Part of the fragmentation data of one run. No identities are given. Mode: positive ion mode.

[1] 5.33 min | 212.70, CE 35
166.83	100
171.80	13

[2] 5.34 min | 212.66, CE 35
166.85	100
171.88	15

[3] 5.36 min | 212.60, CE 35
166.92	100
172.01	9

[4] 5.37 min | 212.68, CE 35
166.82	100
171.88	11

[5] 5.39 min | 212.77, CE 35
166.86	100
171.98	10

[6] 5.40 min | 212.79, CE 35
166.85	100
171.86	13

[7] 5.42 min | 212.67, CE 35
166.83	100
171.90	11

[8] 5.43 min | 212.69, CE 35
166.80	100
171.86	13

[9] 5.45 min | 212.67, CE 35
166.81	100
171.89	11

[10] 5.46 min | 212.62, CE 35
166.84	100
171.97	12

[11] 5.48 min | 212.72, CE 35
166.84	100
171.89	12

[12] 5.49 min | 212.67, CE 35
166.83	100
171.88	12

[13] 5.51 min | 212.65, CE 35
166.80	100
171.99	13

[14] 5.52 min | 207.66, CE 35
89.01	25
122.95	59
124.80	6
133.05	54
145.00	32
151.06	100
152.20	7
163.03	7
166.76	57
186.82	6
188.87	9
195.71	4

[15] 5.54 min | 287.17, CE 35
114.84	5
212.84	40
214.49	6
230.80	7
239.97	7
241.03	6
244.79	13
245.77	100
247.01	9
250.88	10
263.65	11
266.01	5
266.99	9
268.12	8
269.34	12
275.38	10
276.74	9
280.42	6

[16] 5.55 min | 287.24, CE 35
115.12	11
178.06	5
185.06	8
199.57	6
206.94	5
210.56	8
213.04	100
226.95	16
240.95	5
245.77	71
246.90	8
258.11	14
265.43	8
266.98	5
268.85	22

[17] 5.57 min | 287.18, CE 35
119.10	7
185.27	7
212.91	100
214.65	11
245.08	7
246.03	9
258.81	6
267.92	10
268.85	23

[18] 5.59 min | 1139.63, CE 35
1010.51	5
1081.57	100
1082.58	59
1083.60	24
1121.60	40
1122.58	22
1123.59	12

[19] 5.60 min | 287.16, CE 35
129.34	5
159.21	5
188.91	5
213.06	100
214.91	5
227.10	5
245.76	6
268.35	9
269.04	18

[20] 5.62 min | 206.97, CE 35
122.91	100

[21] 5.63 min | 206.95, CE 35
122.90	100

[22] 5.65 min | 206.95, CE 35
122.88	100

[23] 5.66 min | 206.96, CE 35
122.88	100

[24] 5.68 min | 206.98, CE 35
122.85	100

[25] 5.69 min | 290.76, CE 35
206.82	100

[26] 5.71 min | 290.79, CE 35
206.85	100

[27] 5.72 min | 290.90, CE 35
206.81	100

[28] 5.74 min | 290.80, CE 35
206.87	100

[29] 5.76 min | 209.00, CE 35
122.99	43
123.95	7
124.98	66
190.94	47
191.94	100
193.06	10

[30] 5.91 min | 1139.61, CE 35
1010.46	4
1081.63	100
1082.58	66
1083.62	25
1121.63	41
1122.64	26
1123.64	11

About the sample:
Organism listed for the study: Lotus japonicus
MS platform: LTQ-FT (Thermo Fisher Scientific)
Sample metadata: ecotype: B-129; organism: Lotus japonicus; tissue: leaf
Study: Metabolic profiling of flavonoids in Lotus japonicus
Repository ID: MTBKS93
